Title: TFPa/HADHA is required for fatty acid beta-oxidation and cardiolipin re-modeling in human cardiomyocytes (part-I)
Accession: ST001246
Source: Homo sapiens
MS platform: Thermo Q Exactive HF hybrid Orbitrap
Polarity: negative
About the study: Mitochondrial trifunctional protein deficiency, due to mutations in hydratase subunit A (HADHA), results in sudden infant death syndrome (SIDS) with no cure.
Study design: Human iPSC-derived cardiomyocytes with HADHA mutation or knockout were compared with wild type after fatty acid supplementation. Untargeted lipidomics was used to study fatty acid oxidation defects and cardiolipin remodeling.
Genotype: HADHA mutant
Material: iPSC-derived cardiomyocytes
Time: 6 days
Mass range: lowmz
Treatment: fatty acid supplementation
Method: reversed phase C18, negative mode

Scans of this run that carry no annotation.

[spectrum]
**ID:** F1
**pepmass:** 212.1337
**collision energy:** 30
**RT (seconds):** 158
Product m/z   INTENSITY
-----------------------
     92.049        28.0
    134.027         5.6
    136.043        20.2
    141.000        29.5
    146.097        44.9
    148.112       100.0
    156.011        19.8

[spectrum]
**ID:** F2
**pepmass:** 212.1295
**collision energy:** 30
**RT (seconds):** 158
Product m/z   INTENSITY
-----------------------
     92.049        29.2
    134.027         5.4
    136.043        20.7
    141.000        31.1
    146.096        46.5
    148.112       100.0
    156.011        18.9

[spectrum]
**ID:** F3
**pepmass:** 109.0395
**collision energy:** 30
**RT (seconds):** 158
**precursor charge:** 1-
Product m/z   INTENSITY
-----------------------
     82.029        16.5
    109.040       100.0

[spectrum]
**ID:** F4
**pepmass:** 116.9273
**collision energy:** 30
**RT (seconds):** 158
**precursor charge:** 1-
Product m/z   INTENSITY
-----------------------
     90.008         3.1
     99.925        21.4
    116.927       100.0

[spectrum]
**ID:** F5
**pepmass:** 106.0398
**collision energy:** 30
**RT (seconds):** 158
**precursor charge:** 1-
Product m/z   INTENSITY
-----------------------
     85.787         2.5
    106.040       100.0

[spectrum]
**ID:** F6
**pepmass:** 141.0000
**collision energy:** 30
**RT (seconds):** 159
Product m/z   INTENSITY
-----------------------
    114.008       100.0
    118.059        71.0

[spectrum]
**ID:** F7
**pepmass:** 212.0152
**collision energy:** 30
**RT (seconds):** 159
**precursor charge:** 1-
Product m/z   INTENSITY
-----------------------
     92.049        33.1
    136.043        19.7
    141.000        28.7
    146.096        43.1
    148.112       100.0
    156.011        22.5

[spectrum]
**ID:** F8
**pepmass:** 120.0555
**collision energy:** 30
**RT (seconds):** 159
Product m/z   INTENSITY
-----------------------
     76.269         5.8
    120.056       100.0

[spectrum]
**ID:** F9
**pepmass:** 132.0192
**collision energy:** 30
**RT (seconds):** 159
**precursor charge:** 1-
Product m/z   INTENSITY
-----------------------
     77.013       100.0
     91.029        41.7
    100.023        20.5

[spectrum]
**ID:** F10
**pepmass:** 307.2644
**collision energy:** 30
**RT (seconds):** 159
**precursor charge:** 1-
Product m/z   INTENSITY
-----------------------
    118.968         0.6
    224.934         0.9
    285.356         0.5
    307.265       100.0

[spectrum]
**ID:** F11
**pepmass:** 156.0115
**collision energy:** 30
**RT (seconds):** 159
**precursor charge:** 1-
Product m/z   INTENSITY
-----------------------
     79.980         2.1
     92.049        44.1
    115.028         1.8
    129.045         2.1
    156.012       100.0

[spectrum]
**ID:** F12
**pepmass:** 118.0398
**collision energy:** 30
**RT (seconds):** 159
Product m/z   INTENSITY
-----------------------
     86.054        10.0
     91.029        74.6
    100.925        20.9
    118.039       100.0
